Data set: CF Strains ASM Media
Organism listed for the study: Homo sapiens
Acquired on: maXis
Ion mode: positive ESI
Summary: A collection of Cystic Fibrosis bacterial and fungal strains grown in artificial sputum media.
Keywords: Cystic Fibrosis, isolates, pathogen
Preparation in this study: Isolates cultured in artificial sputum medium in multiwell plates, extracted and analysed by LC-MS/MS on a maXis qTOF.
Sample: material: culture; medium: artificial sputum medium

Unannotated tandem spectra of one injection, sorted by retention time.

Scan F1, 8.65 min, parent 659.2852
118.0863 13
133.0808 10
135.0788 10
220.1304 9
222.9768 10
264.2707 9
276.1907 16
299.1565 9
311.2690 10
325.2762 9
353.2693 10
371.1473 10
381.2914 9
394.0897 12
395.7805 11
398.2917 11
473.2988 13
485.9714 11
495.2675 12
551.3277 15
582.2499 22
583.2495 9
600.2899 10
607.3885 11
638.2894 15
655.0994 11
657.5286 9
659.2870 100

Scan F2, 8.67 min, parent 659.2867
101.0991 12
140.0659 13
154.1223 8
175.0334 10
186.0743 8
197.0509 10
298.2083 9
360.2868 11
374.1058 10
377.1687 9
394.1094 8
395.0887 8
439.2098 9
455.2843 11
460.2604 9
495.2571 18
495.2724 18
505.4618 9
519.3974 9
528.3330 8
579.0565 10
582.3329 9
585.2531 8
607.4274 11
637.2977 9
639.3082 14
655.4149 11
659.2852 100

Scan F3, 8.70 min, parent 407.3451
83.0819 8
86.0986 13
87.0994 10
109.1028 11
149.0199 9
166.0266 13
183.0445 9
184.0736 39
185.0698 12
186.2128 9
195.0665 8
203.1046 9
217.9535 9
264.2624 19
265.2574 7
267.1938 7
269.1111 7
284.2736 12
297.2584 8
308.2954 7
337.2186 8
370.3936 10
371.2592 7
386.3412 8
405.1647 16
405.2487 11
405.3429 15
407.3424 100

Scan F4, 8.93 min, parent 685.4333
82.0631 5
119.0821 6
131.0705 6
133.0878 5
142.8700 5
155.0789 7
221.1817 5
227.1249 7
233.0103 5
242.2828 5
250.1774 5
255.1000 6
261.1391 5
264.2643 6
300.2061 5
322.6679 5
331.2512 5
353.1723 5
371.1512 5
424.3113 4
445.2204 5
549.4844 8
552.3409 9
568.6046 4
609.4011 7
665.4583 6
669.4229 5
685.4323 100

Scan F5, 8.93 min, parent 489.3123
97.1018 14
98.8511 12
123.0364 10
163.1448 9
181.1639 13
187.0953 12
194.9970 11
201.0614 13
212.9900 11
213.1090 8
225.0297 12
233.1105 9
251.0410 12
254.7128 13
267.0365 8
299.0637 10
306.2811 10
323.0893 17
377.2653 8
432.2674 9
435.2565 9
447.3453 13
452.4259 10
455.3226 12
471.3332 9
475.2469 10
475.4160 10
489.3121 100

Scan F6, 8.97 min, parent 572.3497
55.8947 8
99.0587 7
113.9243 7
114.0534 100
115.0581 15
132.0395 7
142.0325 11
175.1360 8
178.0258 6
184.0790 8
235.0571 7
251.1310 7
256.0438 6
264.3063 9
271.2642 8
291.1091 7
313.2714 6
347.1746 34
348.0952 6
377.3077 8
384.1536 8
403.2361 18
437.1995 7
456.1033 7
569.3110 6
569.5423 8
570.2647 7
570.5337 11

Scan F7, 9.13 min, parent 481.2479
109.1049 13
114.0920 16
122.0616 12
122.1011 11
124.1237 11
133.0970 12
170.0231 14
191.1000 12
202.1736 12
224.1004 12
228.2378 21
235.0449 13
235.0723 14
253.0658 13
267.2458 15
275.0858 16
292.0740 12
293.0926 12
297.1282 12
310.1235 13
326.2990 13
350.9123 11
425.1974 17
462.2715 12
467.7841 18
479.2881 11
479.3238 19
481.2465 100

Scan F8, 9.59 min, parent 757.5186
79.0532 5
99.0785 5
107.9678 5
157.1040 5
171.0977 5
175.1345 8
184.0727 100
185.0749 10
186.1226 11
206.1442 6
215.1405 15
229.1395 6
231.1600 6
233.1721 15
235.1544 5
253.0973 5
291.2247 5
302.2106 9
313.1968 5
425.3150 6
443.1424 5
460.2903 5
523.3145 5
578.5782 5
695.5217 5
755.0428 5
755.5339 6
755.6710 5

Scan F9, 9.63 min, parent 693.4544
84.0905 3
109.1006 5
116.0794 4
123.1157 3
125.0960 3
211.0972 8
236.1583 3
239.2335 3
243.8509 3
287.2472 3
311.2935 3
313.2726 5
393.2416 3
437.2124 9
438.2154 4
439.2592 3
483.3632 9
500.7311 3
505.3490 19
506.3549 9
549.2849 4
549.4833 9
551.5007 13
552.4995 7
553.5123 6
691.3790 4
691.5085 10
693.4550 100

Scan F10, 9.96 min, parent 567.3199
91.0635 11
152.1077 11
181.7824 11
184.8917 11
189.1783 10
190.0104 10
240.2387 10
272.1586 10
280.2656 11
281.3049 9
282.2777 35
283.2769 12
293.2549 11
299.3082 19
309.3271 24
310.3108 54
311.3090 26
313.3240 9
327.3364 10
367.3313 10
425.3983 18
426.4117 9
497.2752 16
538.2667 12
565.3397 12
565.3968 10
565.6172 10
567.3210 100

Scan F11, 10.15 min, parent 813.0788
81.0326 48
117.0874 56
146.1148 21
157.0971 24
175.1323 85
176.1423 20
184.0735 47
186.1237 44
204.1511 39
207.9961 26
215.1433 20
216.1521 23
233.1741 100
244.1684 28
255.1506 20
291.2180 31
302.7065 25
331.2220 22
351.7465 22
369.7621 20
375.7839 25
634.6045 29
751.5428 23
792.5876 20
796.6646 29
810.5959 38
810.8856 20
813.0723 31

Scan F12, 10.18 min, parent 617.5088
84.9880 27
90.0251 28
109.1027 27
127.9869 25
137.0730 27
154.1223 29
178.0815 24
217.1236 26
230.0853 25
245.2311 24
249.2632 31
264.2688 36
266.1581 26
268.9902 25
287.9586 29
313.2713 24
330.7304 25
351.9629 28
393.9871 26
413.9770 31
420.9358 29
455.9802 40
457.9833 35
475.9994 39
495.1113 29
540.0068 100
540.3581 34
615.3546 26

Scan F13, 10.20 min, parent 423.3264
86.0912 6
110.0975 6
123.1136 8
125.0984 6
128.0072 7
132.1031 10
138.0935 14
149.1291 6
156.1055 6
161.1022 6
205.0128 6
213.2367 8
221.0487 6
226.2142 9
253.1606 7
277.1563 7
279.7536 6
288.8499 6
321.1451 6
338.3474 6
393.2705 7
394.1253 6
396.6551 6
398.0261 7
407.2876 12
409.2995 6
421.2239 7
423.3272 100

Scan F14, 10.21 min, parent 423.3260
128.1083 9
138.0896 7
141.0935 9
149.0271 7
156.1041 21
187.1388 7
195.1246 7
236.1951 12
254.2593 11
267.1254 10
280.1792 8
304.2077 7
315.8097 8
318.3121 12
321.1414 9
351.2368 8
353.2096 7
376.3584 5
377.2729 9
398.2838 5
407.3037 9
408.2914 15
409.3082 6
421.2314 7
423.3268 100

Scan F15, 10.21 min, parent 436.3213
111.0779 8
123.0761 10
130.0484 6
132.0852 9
157.1179 7
176.1133 8
180.9901 6
184.9913 7
194.8193 6
196.0031 8
197.0118 8
197.9728 6
202.0916 10
214.9848 10
218.9905 6
230.9998 8
249.1440 8
295.8821 8
380.2590 10
381.2608 8
392.3947 7
393.3033 8
415.3710 6
420.2876 7
421.2907 9
430.7560 7
434.2410 8
436.3213 100

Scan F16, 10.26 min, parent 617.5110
87.0419 19
88.0407 19
96.0782 20
101.0852 19
115.0751 25
123.1159 22
149.1316 22
176.0397 21
182.9666 19
225.1910 24
252.2792 23
289.9450 18
318.6672 26
331.2949 20
354.0286 21
369.1247 31
393.9741 19
415.9738 19
455.9938 22
457.9907 20
497.4101 26
515.3287 19
540.0046 100
558.0066 31
570.4315 19
615.4472 19
615.5705 45
617.5078 41

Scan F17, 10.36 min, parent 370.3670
105.0648 11
109.1027 16
119.0821 15
167.0629 13
183.0498 12
188.0728 8
203.0224 10
206.0786 15
219.1436 12
268.2638 9
269.1338 17
270.0248 18
283.2592 10
308.1975 7
310.3510 11
314.2150 6
316.2013 11
324.3283 19
325.3246 11
325.3552 8
326.3347 14
363.0655 7
367.1982 11
368.1435 10
368.3228 13
368.4228 100

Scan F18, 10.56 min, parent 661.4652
89.0545 6
109.0975 5
125.1356 6
155.1024 5
165.0878 6
173.1131 5
195.1011 11
200.1154 6
225.2414 5
229.1395 5
252.2711 6
264.2685 9
265.2637 6
282.2806 7
292.2993 5
310.3018 6
405.2227 12
467.3702 10
468.3650 11
489.3533 15
490.3556 12
495.2749 10
552.3231 5
570.3501 6
591.5024 7
592.4936 7
659.3444 5
661.4652 100

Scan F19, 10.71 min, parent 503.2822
135.1159 16
206.2015 13
233.0773 16
242.2799 16
250.3033 13
254.2848 13
254.9922 10
256.0026 12
256.2571 19
257.2413 24
263.2346 15
332.3123 14
343.1729 13
351.9296 11
367.1984 11
369.2200 11
399.2447 15
405.3448 11
445.3297 7
456.3159 12
457.2768 26
458.2841 32
500.5166 11
501.2789 17
501.3819 10
501.4205 19
503.2789 100

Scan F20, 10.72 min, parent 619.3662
88.0481 15
127.9960 14
138.8453 17
264.2699 20
285.9586 16
351.9516 17
355.0054 16
371.9729 23
393.9801 24
411.9792 20
413.9747 35
415.9706 22
455.2087 17
456.0867 16
457.9850 18
465.7442 16
475.9982 15
477.9904 40
495.9857 16
498.9764 16
540.0065 100
540.9961 32
558.0174 37
573.3666 18
616.5778 19
617.4634 21
617.5092 15
619.3641 39

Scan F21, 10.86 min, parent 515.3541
95.0792 15
113.0265 17
122.0638 16
165.0751 12
185.8847 15
224.8807 19
229.2419 12
231.7801 15
233.1622 15
247.2338 15
274.9073 17
283.2661 13
311.3008 16
318.7966 13
336.7952 13
339.8116 12
363.8274 14
375.1987 13
399.8167 12
413.2632 13
423.2111 12
428.2803 12
430.9914 12
448.0436 15
471.3032 14
496.3242 12
513.5140 13
515.3544 100

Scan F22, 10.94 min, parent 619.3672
125.9916 36
206.9816 18
264.2726 36
265.2802 19
266.9925 18
267.9414 18
292.9296 20
310.2007 20
331.9494 26
334.9426 20
349.9615 19
362.3069 26
392.9860 19
393.9669 29
403.0829 21
413.9784 39
415.9701 30
455.9943 21
457.9779 29
475.9866 31
477.9874 41
540.0075 100
541.0232 22
558.0193 62
562.3633 22
616.5299 21
617.5150 25
619.3632 100

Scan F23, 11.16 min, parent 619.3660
147.1139 15
149.9557 15
208.9768 14
213.1237 13
247.9941 15
248.9780 15
262.2520 18
264.2680 19
290.9229 16
311.9467 19
312.1328 15
331.0164 15
331.9597 24
354.9456 13
369.0674 15
389.6789 16
393.9656 18
413.9862 17
415.9808 25
416.9597 14
475.9959 27
477.9877 64
482.2674 13
515.2971 13
540.0048 57
558.0201 15
559.5154 16
619.3624 100

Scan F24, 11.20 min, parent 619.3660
149.9483 21
156.1353 21
213.1264 18
252.3042 20
262.2542 38
264.2685 88
277.1265 22
282.2808 19
285.1657 19
288.9986 18
289.9441 19
331.9462 33
333.9577 18
353.9573 19
373.9675 35
458.2796 23
465.3966 21
475.9970 42
477.9897 31
515.9783 18
540.0021 100
541.0020 48
558.0091 29
561.3143 20
574.3590 22
599.5986 19
603.0335 20
619.3638 80

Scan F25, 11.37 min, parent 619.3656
97.0999 22
106.0574 24
125.9932 22
131.0295 21
158.9923 20
204.9729 20
216.9187 23
253.1037 22
262.2529 34
264.2683 56
333.9526 20
384.8435 21
391.9764 34
393.9682 33
415.9775 26
416.9891 20
430.7313 25
445.2833 21
455.9973 44
458.0030 23
477.9855 31
493.9929 23
540.0031 100
549.4016 21
558.0065 25
558.1115 20
602.0250 28
619.3660 94

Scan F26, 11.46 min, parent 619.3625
93.0682 22
115.0771 21
123.0121 23
124.9977 24
125.9909 25
166.0700 25
183.9491 34
206.9670 25
223.9961 24
226.9571 24
247.1618 21
264.2674 21
268.9870 21
291.9561 22
311.0026 24
331.9525 40
350.9641 24
351.9682 22
393.9743 28
457.9935 21
475.9922 34
477.9869 27
540.0119 68
558.0189 36
558.0574 25
573.3564 28
617.5063 22
619.3633 100

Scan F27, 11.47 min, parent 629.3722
90.9726 7
97.0980 9
101.0752 8
115.0730 11
115.0900 11
190.9242 8
205.1324 10
210.0961 10
239.0880 10
255.0557 8
266.2718 9
301.2060 9
301.2853 9
317.2174 9
319.1251 8
319.2245 8
439.1971 12
440.1725 12
447.1942 11
461.0074 7
463.0412 7
488.3498 10
497.2703 8
527.3516 8
537.2624 9
553.4163 7
609.3882 8
629.3729 100

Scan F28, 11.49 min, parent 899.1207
87.0410 45
87.0586 18
89.0451 16
99.0786 17
115.0772 22
127.1204 17
145.0818 20
175.1328 24
200.1221 100
203.1288 23
204.1315 17
229.1411 31
233.1683 14
258.1595 47
262.1779 15
264.1902 16
285.7032 17
287.1801 21
291.2198 15
302.7086 18
316.1984 16
319.2157 17
407.3048 16
748.4667 15
749.4949 19
823.5416 18
835.4498 24
897.1599 23

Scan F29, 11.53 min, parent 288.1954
79.9554 10
144.0795 6
146.0591 21
147.0652 28
148.8063 8
170.0540 12
174.0544 8
175.0614 94
176.0626 14
177.0683 8
186.0551 52
186.2072 7
187.0562 11
188.0697 11
189.0553 11
190.0242 10
191.1081 8
200.0732 8
202.0817 9
212.0800 12
212.8797 7
216.1025 6
218.1177 8
227.1248 8
244.1427 13
272.1619 6
286.1799 28
288.1989 100

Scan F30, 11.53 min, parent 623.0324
108.0835 16
123.1180 14
168.9722 12
204.9785 11
216.9215 18
264.2664 24
285.9381 11
289.9359 12
290.9244 17
331.9531 11
343.2278 13
349.9705 11
351.9553 19
353.9533 12
354.9413 12
393.9657 14
413.9765 13
415.9804 31
439.0426 12
457.9177 13
477.9869 25
540.0073 86
540.0900 12
541.0082 18
558.0150 14
619.6137 12
621.4098 13
623.0307 100

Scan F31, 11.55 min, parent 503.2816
167.1400 14
181.1211 10
184.8939 10
198.9978 12
219.0640 15
239.2415 11
242.8462 9
265.2928 8
284.8132 10
293.8680 11
306.8901 9
321.0986 6
371.1664 10
399.2403 12
400.2399 7
405.2284 13
411.2650 9
415.2278 14
446.9122 14
457.2742 28
458.2736 9
458.3305 7
459.2885 7
484.4432 8
487.3044 16
501.3540 15
501.4787 15
503.2801 100

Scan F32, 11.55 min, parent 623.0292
116.0687 18
176.1423 20
205.9901 13
244.1956 13
255.9674 12
262.2460 12
274.9598 13
287.9383 16
311.9427 15
352.0300 20
354.9414 18
371.9366 14
371.9732 12
413.9764 41
415.9791 25
455.9896 18
456.5321 15
457.9818 13
475.9958 23
477.9865 20
495.2683 14
495.3102 14
524.4882 13
540.0035 100
558.0159 22
620.3663 25
621.4063 13
623.0313 47

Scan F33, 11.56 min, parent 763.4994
73.9114 15
120.9630 20
122.8997 11
140.0800 14
153.0433 13
168.9851 14
179.1802 11
184.0701 100
185.0713 11
186.0852 12
198.8548 11
307.2628 13
313.1129 13
441.2320 15
442.2431 10
461.2588 10
462.3267 13
506.2603 11
508.2678 13
511.1355 11
577.6461 10
594.3772 14
623.4879 11
649.5350 10
723.0012 12
760.4789 14
761.4996 22
763.4999 10

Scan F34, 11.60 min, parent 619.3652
117.0861 16
123.1113 16
156.1376 20
185.9439 17
204.9841 24
249.0027 19
252.2674 17
262.2419 17
264.2686 22
266.8816 19
332.9550 17
334.0027 17
354.8888 21
354.9360 17
393.9780 17
413.9702 37
415.9858 39
455.9812 33
477.9870 37
531.3023 19
540.0076 100
557.5150 16
558.0209 22
564.9456 17
568.5283 18
616.5729 21
617.3711 16
619.3669 76

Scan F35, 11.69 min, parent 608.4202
127.0867 11
175.0335 10
194.1153 10
245.0352 13
264.2644 11
285.0046 10
287.0385 9
307.1342 8
310.3160 12
314.2750 12
351.1617 14
371.1667 9
404.2608 8
415.1525 8
417.2328 12
437.9772 8
475.2818 8
519.3297 7
551.3481 12
563.5725 8
569.0077 7
595.4830 9
605.3464 10
605.4120 9
606.3935 7
606.5159 9
606.6089 13
608.4167 100

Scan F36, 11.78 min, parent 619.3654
107.0836 15
128.9965 16
186.9732 19
205.9561 16
207.0960 16
232.9196 16
246.0415 15
264.2647 17
267.9906 16
269.1471 20
287.9488 47
290.9926 19
321.2380 15
373.9739 15
393.9684 24
394.9667 17
395.9748 17
413.9878 19
415.9763 18
453.2174 16
467.2729 19
475.9903 46
477.9908 37
536.9355 18
540.0082 100
565.5141 19
617.3851 24
619.3701 68

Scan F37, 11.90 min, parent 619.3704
77.9085 12
189.9640 11
226.9153 14
229.9226 14
269.2447 12
289.9636 12
289.9997 11
331.9532 11
332.9248 12
370.9484 11
411.3257 11
413.9763 11
415.9629 12
474.2639 12
476.0064 11
476.0404 11
477.9876 26
487.4319 14
540.0081 39
541.0073 12
555.5739 11
558.0214 21
565.3340 11
578.5211 11
589.7052 11
608.7747 11
616.5764 15
619.3646 100

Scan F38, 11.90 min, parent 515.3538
125.0245 13
140.1530 27
175.1571 21
199.1325 14
199.1690 18
213.0742 19
228.2287 17
255.1349 19
256.2649 14
257.2667 16
270.2502 17
275.0688 14
283.2957 15
285.2698 16
311.2902 17
320.8246 13
336.8025 23
343.8138 14
353.2284 16
427.8155 15
443.1802 15
444.7928 13
473.1649 13
475.2774 13
475.3164 18
512.5158 13
513.4123 35
515.3549 100

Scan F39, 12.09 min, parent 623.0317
99.0804 25
115.0792 16
125.9891 23
188.0099 18
189.9638 17
227.1278 17
246.9836 17
262.2498 17
288.9375 17
351.9590 17
373.9634 17
393.9633 24
415.9764 31
455.9863 25
457.9942 23
476.0444 20
477.9899 21
510.5423 19
540.0071 100
540.9960 33
558.0117 40
558.0877 16
602.4198 17
620.3741 18
620.4445 17
620.5926 16
621.4023 21
623.0347 82

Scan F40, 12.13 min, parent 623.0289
120.9592 14
127.1537 16
216.9184 13
246.9178 14
264.2726 15
266.9269 12
287.9650 17
331.9512 20
333.9625 12
357.0301 13
373.9632 12
375.6989 12
395.9580 12
413.9805 13
434.9035 12
455.9931 19
468.5016 14
475.9876 13
477.9867 46
520.0132 13
540.0071 78
540.9980 25
558.0129 26
569.6946 16
573.3442 13
620.3646 28
621.3597 20
623.0336 100

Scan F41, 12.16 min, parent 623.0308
81.0433 29
109.1005 21
170.9702 21
186.9674 27
187.0408 30
235.9048 28
246.9211 28
248.7423 27
264.2685 30
269.2998 21
269.9429 23
284.2766 28
287.9449 22
353.9307 31
392.9695 21
393.9750 21
429.3541 26
457.9808 26
475.9908 37
477.9837 33
478.9806 43
540.0139 100
540.9945 38
558.0143 63
560.0240 27
620.3621 34
621.3351 22
623.0313 81

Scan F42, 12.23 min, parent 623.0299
88.1134 22
119.0756 28
215.0199 22
248.9183 17
269.9386 19
286.0157 18
310.0780 20
322.1970 18
333.2914 27
352.9521 30
354.9379 23
413.9691 19
415.9606 42
457.9735 18
475.9895 20
477.9873 26
478.0595 25
524.1155 27
540.0075 81
541.0082 29
579.2339 22
589.8068 29
609.3882 19
619.3674 39
619.6129 21
620.4099 24
620.5802 18
623.0345 100

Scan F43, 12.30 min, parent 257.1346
103.0533 8
123.0056 5
130.0658 17
133.0490 12
142.0610 7
146.0597 8
147.0659 14
147.0922 11
157.0458 8
158.0642 9
175.0628 100
175.0914 11
176.0317 6
176.0687 8
186.0539 9
187.0547 9
188.0687 16
189.0817 11
200.0707 9

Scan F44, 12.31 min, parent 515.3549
135.0396 10
161.0215 12
174.0382 9
175.1545 16
177.1147 9
211.1461 13
219.1436 9
255.0524 12
283.2589 9
290.2097 14
311.1921 13
332.9793 15
336.7989 11
339.1963 15
351.7841 9
354.8161 10
379.7754 14
381.7829 12
400.3495 11
453.8012 10
454.9919 13
469.3083 11
471.3205 10
473.2731 12
474.2812 11
512.5186 13
513.3313 15
515.3523 100

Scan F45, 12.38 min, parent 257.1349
52.0443 14
104.0427 11
105.0569 15
119.0780 14
130.0668 15
131.0663 18
133.0525 12
134.1197 16
146.0589 63
147.0682 47
158.0591 19
162.0527 7
166.0628 17
174.0543 11
175.0616 100
176.0320 14
184.0467 9
185.0242 23
186.0550 13
187.0632 19
188.0704 64
189.0695 7
198.0908 15
200.1188 18

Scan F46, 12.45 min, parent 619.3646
100.0824 24
132.9893 23
136.9335 19
167.0502 18
175.9368 25
187.9554 19
203.0905 18
231.7469 25
245.9360 18
342.7753 21
353.9659 18
365.3306 19
374.0216 20
393.9728 38
411.9753 22
413.9911 37
453.1580 20
475.9930 20
477.9796 24
494.0022 22
540.0103 100
540.9991 20
559.5029 19
561.5078 18
573.3546 55
574.3693 21
617.5070 25
619.3646 98

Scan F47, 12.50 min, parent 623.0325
97.0961 25
110.9817 23
123.9932 22
227.9289 23
237.2384 22
243.9508 25
248.9312 27
266.9204 28
269.1016 30
274.9290 26
312.3192 26
331.9413 28
413.9793 37
435.9750 22
455.9953 30
456.9843 28
477.9923 28
478.0775 23
491.0337 27
540.0021 93
558.0146 28
581.5045 26
613.7690 25
619.3639 46
620.3701 32
621.4177 22
621.5316 27
623.0320 100

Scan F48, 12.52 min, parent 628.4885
119.1212 9
133.0810 8
252.8698 6
264.2678 11
265.1928 9
285.2364 7
293.1532 9
298.9712 6
340.2590 7
343.4271 8
369.3538 11
461.1313 6
538.8118 6
545.2492 11
554.3615 6
558.4361 9
560.5037 100
560.5919 12
561.5073 31
561.5737 14
562.4567 10
562.6058 11
563.5020 9
587.5787 7
589.5801 8
601.5233 7
625.5601 7
626.5449 9

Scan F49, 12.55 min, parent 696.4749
107.9637 9
123.1224 12
203.1268 12
218.1119 9
261.1715 9
263.2281 10
280.2991 10
291.8815 10
292.2923 9
314.2820 8
316.3505 11
395.3220 9
522.5780 10
523.3055 9
534.3311 9
548.3771 9
552.4905 9
560.5046 100
560.5747 12
561.4988 78
562.5190 10
575.0121 14
600.5043 10
662.4824 10
664.9821 9
692.9398 12
693.4252 11
694.6694 9

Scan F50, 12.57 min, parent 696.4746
158.9648 10
190.8693 12
193.0809 9
203.1273 21
207.1073 10
231.1995 9
239.2448 9
264.2612 10
339.9290 11
369.3040 12
399.2208 7
430.6532 8
430.9255 9
443.1343 7
459.0078 10
479.2293 8
496.2047 7
497.3788 8
535.3243 7
552.5048 15
552.9814 10
560.4986 100
561.5026 51
563.1527 8
563.8370 7
629.0699 7
632.4048 12
692.4849 9

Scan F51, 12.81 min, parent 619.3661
105.9860 19
112.0460 16
158.9574 16
164.0629 20
170.9681 15
171.9546 16
190.0711 16
234.9751 16
241.1088 16
278.2664 16
290.0035 19
294.2811 18
331.1143 16
349.9699 15
354.9608 15
371.9680 18
395.9631 17
403.1390 24
455.9950 19
457.9827 18
477.9838 16
489.2513 17
540.0042 100
540.9996 18
560.4818 16
560.5237 16
616.5792 20
619.3643 72
